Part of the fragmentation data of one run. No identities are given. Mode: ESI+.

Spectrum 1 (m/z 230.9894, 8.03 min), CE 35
m_z = [217.011, 214.201, 213.030, 212.239, 203.156, 201.927, 187.037, 185.091, 175.965, 170.885, 169.128, 158.050, 156.986, 151.110, 141.106, 130.991, 127.153, 116.028]
relInt = [30, 86, 42, 41, 39, 21, 39, 100, 8, 12, 46, 28, 13, 10, 20, 5, 12, 10]

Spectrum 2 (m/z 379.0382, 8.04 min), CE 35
m_z = [311.006, 310.133]
relInt = [100, 43]

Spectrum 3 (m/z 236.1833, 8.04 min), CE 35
m_z = [221.187, 219.043, 217.949, 205.065, 204.188, 195.151, 194.206, 191.802, 176.996, 176.174, 174.062, 171.841, 168.148, 166.176, 151.872, 117.936, 114.112]
relInt = [13, 11, 64, 9, 5, 10, 7, 7, 3, 37, 8, 12, 6, 100, 20, 4, 14]

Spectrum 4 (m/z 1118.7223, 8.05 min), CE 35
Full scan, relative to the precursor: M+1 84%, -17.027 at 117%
m_z = [501.453, 486.428]
relInt = [100, 84]

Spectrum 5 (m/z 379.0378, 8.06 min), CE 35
m_z = [310.988, 309.979]
relInt = [100, 29]

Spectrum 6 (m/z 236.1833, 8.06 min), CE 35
m_z = [218.943, 218.131, 194.240, 192.228, 190.069, 189.114, 177.170, 176.038, 171.862, 166.182, 159.121, 88.013]
relInt = [24, 79, 9, 24, 89, 6, 8, 13, 20, 70, 100, 14]

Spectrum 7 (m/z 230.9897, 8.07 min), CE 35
m_z = [214.231, 212.995, 212.127, 198.981, 196.051, 194.946, 189.820, 189.103, 187.043, 186.179, 185.063, 172.935, 159.181, 147.106, 143.182, 114.136, 105.126]
relInt = [82, 100, 40, 7, 14, 7, 20, 10, 17, 29, 49, 15, 22, 33, 6, 26, 6]

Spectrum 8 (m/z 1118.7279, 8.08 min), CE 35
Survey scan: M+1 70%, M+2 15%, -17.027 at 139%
m_z = [1077.085, 876.087, 488.324, 485.172]
relInt = [100, 15, 7, 5]

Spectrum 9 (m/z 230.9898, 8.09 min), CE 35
m_z = [213.978, 213.142, 212.086, 203.021, 200.799, 199.187, 195.126, 188.080, 185.108, 175.093, 174.206, 171.176, 169.953, 158.817]
relInt = [69, 100, 24, 30, 14, 50, 11, 7, 33, 18, 5, 12, 7, 18]

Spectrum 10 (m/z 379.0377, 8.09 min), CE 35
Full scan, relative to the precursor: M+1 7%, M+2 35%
m_z = [310.978, 309.990]
relInt = [100, 30]

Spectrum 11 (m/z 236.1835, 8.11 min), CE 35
m_z = [221.076, 219.007, 218.003, 208.048, 200.086, 192.081, 191.208, 190.143, 180.218, 178.986, 176.190, 166.091, 159.017, 133.996, 126.098, 87.983]
relInt = [4, 51, 48, 36, 10, 35, 5, 40, 35, 55, 31, 100, 26, 10, 18, 12]

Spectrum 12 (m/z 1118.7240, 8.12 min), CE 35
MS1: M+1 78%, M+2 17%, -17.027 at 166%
m_z = [909.792, 892.333]
relInt = [45, 100]

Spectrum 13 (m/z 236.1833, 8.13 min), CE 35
m_z = [218.953, 218.116, 207.977, 189.980, 182.073, 179.047, 176.153, 172.150, 168.207, 166.163, 159.056, 156.177]
relInt = [4, 58, 4, 48, 3, 3, 12, 10, 3, 100, 33, 5]

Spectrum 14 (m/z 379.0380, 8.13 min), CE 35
m_z = [310.995, 309.999]
relInt = [100, 30]

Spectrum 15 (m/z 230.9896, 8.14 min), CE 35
m_z = [224.921, 214.244, 212.900, 210.218, 199.094, 190.187, 189.066, 186.957, 186.182, 185.137, 184.118, 181.962, 169.106, 161.207, 159.193, 157.999, 157.033, 142.062, 139.999, 114.088, 88.966]
relInt = [2, 20, 100, 8, 5, 15, 7, 6, 18, 56, 15, 5, 14, 5, 21, 3, 16, 10, 3, 4, 5]

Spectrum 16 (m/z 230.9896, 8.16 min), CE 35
m_z = [216.221, 213.052, 199.011, 185.934, 185.153, 174.995, 171.103, 169.111, 159.134, 157.155, 153.106, 143.168, 140.974, 131.157, 129.053, 115.062, 109.039, 103.088, 102.038, 70.088]
relInt = [14, 100, 5, 7, 61, 13, 26, 13, 9, 3, 2, 3, 8, 8, 14, 5, 5, 6, 3, 19]

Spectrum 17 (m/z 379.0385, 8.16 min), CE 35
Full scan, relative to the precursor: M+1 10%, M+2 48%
m_z = [310.996, 309.971]
relInt = [100, 33]

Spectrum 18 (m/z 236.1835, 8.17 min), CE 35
m_z = [221.120, 218.226, 192.138, 190.183, 180.130, 179.178, 174.159, 172.037, 161.157, 159.011, 151.177, 123.998]
relInt = [14, 57, 8, 34, 64, 27, 11, 68, 6, 100, 42, 16]

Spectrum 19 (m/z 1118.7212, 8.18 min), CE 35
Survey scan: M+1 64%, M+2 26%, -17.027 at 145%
m_z = [1009.112]
relInt = [100]

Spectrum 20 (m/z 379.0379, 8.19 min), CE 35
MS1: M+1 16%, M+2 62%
m_z = [310.973, 310.051]
relInt = [100, 42]

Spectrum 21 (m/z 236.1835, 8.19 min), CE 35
m_z = [218.061, 189.956, 180.149, 179.049, 176.119, 166.110, 159.102, 135.947]
relInt = [59, 26, 77, 22, 50, 46, 100, 7]

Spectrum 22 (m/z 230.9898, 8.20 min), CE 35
m_z = [219.940, 214.076, 213.214, 203.217, 202.189, 199.173, 196.009, 189.056, 185.084, 171.186, 158.949, 145.897, 144.058, 130.008, 112.050, 103.128, 85.965]
relInt = [6, 46, 100, 40, 6, 18, 22, 28, 28, 31, 17, 13, 11, 14, 8, 7, 6]

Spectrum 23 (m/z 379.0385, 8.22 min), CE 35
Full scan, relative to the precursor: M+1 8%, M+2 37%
m_z = [311.014, 310.146]
relInt = [100, 43]

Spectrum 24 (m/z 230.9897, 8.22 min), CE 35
m_z = [219.266, 214.140, 213.114, 212.169, 203.245, 201.888, 198.221, 195.939, 189.182, 187.154, 186.096, 185.036, 169.174, 168.157, 167.183, 161.123, 159.161, 157.198, 143.142, 142.064, 129.056, 70.025]
relInt = [24, 100, 75, 18, 25, 7, 3, 6, 8, 24, 10, 62, 13, 5, 3, 7, 13, 10, 3, 6, 4, 6]

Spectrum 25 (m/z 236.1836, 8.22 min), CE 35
m_z = [219.092, 218.017, 208.267, 206.207, 193.997, 190.018, 188.930, 180.192, 179.077, 176.134, 166.095, 164.068, 159.022]
relInt = [30, 51, 5, 7, 21, 18, 7, 71, 12, 34, 100, 19, 66]

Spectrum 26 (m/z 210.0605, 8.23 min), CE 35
m_z = [192.934, 174.980]
relInt = [100, 6]

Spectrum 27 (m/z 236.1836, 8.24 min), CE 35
m_z = [227.186, 221.174, 218.191, 208.242, 203.878, 195.062, 192.040, 191.114, 190.032, 176.056, 159.208, 147.129, 130.933]
relInt = [20, 3, 100, 7, 7, 4, 5, 26, 30, 31, 22, 5, 7]

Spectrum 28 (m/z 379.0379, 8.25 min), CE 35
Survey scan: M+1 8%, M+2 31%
m_z = [310.987, 310.004]
relInt = [100, 33]

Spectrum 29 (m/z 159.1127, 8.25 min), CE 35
m_z = [142.131, 141.075, 131.125]
relInt = [30, 100, 11]

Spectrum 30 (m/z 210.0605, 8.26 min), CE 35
m_z = [192.926, 175.056]
relInt = [100, 6]

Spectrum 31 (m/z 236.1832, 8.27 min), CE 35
m_z = [218.039, 190.952, 180.195, 179.198, 176.151, 166.163, 162.200, 151.031, 149.094, 131.998, 88.102]
relInt = [19, 4, 22, 9, 6, 100, 2, 3, 3, 5, 3]

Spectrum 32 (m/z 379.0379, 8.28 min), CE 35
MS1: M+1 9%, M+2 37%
m_z = [311.008, 310.004]
relInt = [100, 28]

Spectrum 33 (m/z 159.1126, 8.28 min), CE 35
m_z = [149.921, 142.140, 141.026, 131.101, 117.044, 115.083, 99.107, 72.103]
relInt = [4, 38, 100, 13, 6, 3, 2, 5]

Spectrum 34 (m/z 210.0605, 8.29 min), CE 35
m_z = [192.914, 174.995]
relInt = [100, 6]

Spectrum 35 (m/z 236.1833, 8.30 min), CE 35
m_z = [218.831, 217.944, 208.186, 204.219, 195.228, 190.038, 180.155, 176.160, 172.060, 163.157, 159.182, 87.999, 82.109, 80.944]
relInt = [16, 28, 31, 4, 14, 8, 51, 20, 17, 9, 100, 12, 10, 8]

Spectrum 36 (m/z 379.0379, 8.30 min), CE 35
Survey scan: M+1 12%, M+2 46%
m_z = [310.943, 309.963]
relInt = [100, 31]

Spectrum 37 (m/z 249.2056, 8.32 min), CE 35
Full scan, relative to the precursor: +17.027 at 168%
m_z = [232.117, 231.023, 202.832, 193.142, 175.015, 173.083, 118.111, 115.119, 101.108]
relInt = [5, 11, 3, 4, 10, 100, 13, 29, 7]

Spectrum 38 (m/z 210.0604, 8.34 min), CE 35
m_z = [192.879, 175.032]
relInt = [100, 5]

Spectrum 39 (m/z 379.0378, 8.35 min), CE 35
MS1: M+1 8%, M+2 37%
m_z = [310.986, 309.985]
relInt = [100, 28]

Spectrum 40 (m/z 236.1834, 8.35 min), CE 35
m_z = [220.013, 219.123, 218.262, 208.176, 200.116, 195.193, 193.976, 190.850, 190.038, 180.198, 179.049, 175.895, 172.946, 167.001, 166.157, 164.050, 159.098]
relInt = [5, 8, 87, 3, 12, 4, 2, 4, 4, 58, 29, 42, 3, 7, 100, 4, 21]

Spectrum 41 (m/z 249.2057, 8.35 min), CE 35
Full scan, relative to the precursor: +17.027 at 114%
m_z = [230.940, 205.160, 175.161, 173.204, 117.021, 114.956, 100.997, 86.114]
relInt = [12, 2, 7, 100, 13, 39, 8, 5]

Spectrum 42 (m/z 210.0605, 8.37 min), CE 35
m_z = [192.902, 175.032]
relInt = [100, 6]

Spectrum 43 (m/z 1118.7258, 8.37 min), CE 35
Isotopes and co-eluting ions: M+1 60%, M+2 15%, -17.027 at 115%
m_z = [962.796]
relInt = [100]

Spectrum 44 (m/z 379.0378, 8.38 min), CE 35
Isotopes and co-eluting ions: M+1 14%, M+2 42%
m_z = [310.964, 310.002]
relInt = [100, 30]

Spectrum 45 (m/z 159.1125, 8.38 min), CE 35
m_z = [150.061, 142.187, 141.113, 131.163, 127.049, 118.101, 116.978, 116.058, 115.139, 103.115, 97.027, 87.960, 85.067]
relInt = [5, 29, 100, 15, 2, 5, 11, 4, 3, 7, 6, 2, 2]

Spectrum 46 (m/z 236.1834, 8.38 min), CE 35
m_z = [219.273, 218.068, 203.957, 195.234, 180.134, 179.199, 173.939, 166.181, 163.130, 159.122]
relInt = [21, 10, 17, 2, 30, 23, 2, 100, 6, 33]

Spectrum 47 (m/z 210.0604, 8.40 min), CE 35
m_z = [192.951, 174.992]
relInt = [100, 5]

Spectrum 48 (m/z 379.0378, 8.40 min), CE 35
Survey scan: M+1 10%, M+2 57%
m_z = [310.967, 310.049]
relInt = [100, 35]

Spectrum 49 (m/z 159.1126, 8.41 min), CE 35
m_z = [150.054, 144.168, 142.037, 141.050, 131.125, 127.154, 118.059, 114.152, 113.113, 107.128, 102.109, 99.082, 97.091, 77.031]
relInt = [8, 2, 44, 100, 7, 3, 6, 8, 3, 2, 3, 4, 7, 6]

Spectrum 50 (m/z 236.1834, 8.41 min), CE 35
m_z = [220.911, 218.928, 218.035, 192.093, 190.064, 180.103, 177.193, 176.031, 174.139, 172.181, 166.049, 162.167, 159.035, 150.939, 147.916]
relInt = [7, 69, 47, 10, 27, 60, 28, 35, 10, 44, 99, 16, 100, 13, 9]

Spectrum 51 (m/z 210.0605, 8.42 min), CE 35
m_z = [192.960, 175.049]
relInt = [100, 6]

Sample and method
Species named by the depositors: Brassica oleracea var. capitata
Acquired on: LTQ-FT (Thermo Fisher Scientific)
This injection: cultivar: Kinkei201gou; tissue: leaf; organism: Brassica oleracea var. capitata
Dataset: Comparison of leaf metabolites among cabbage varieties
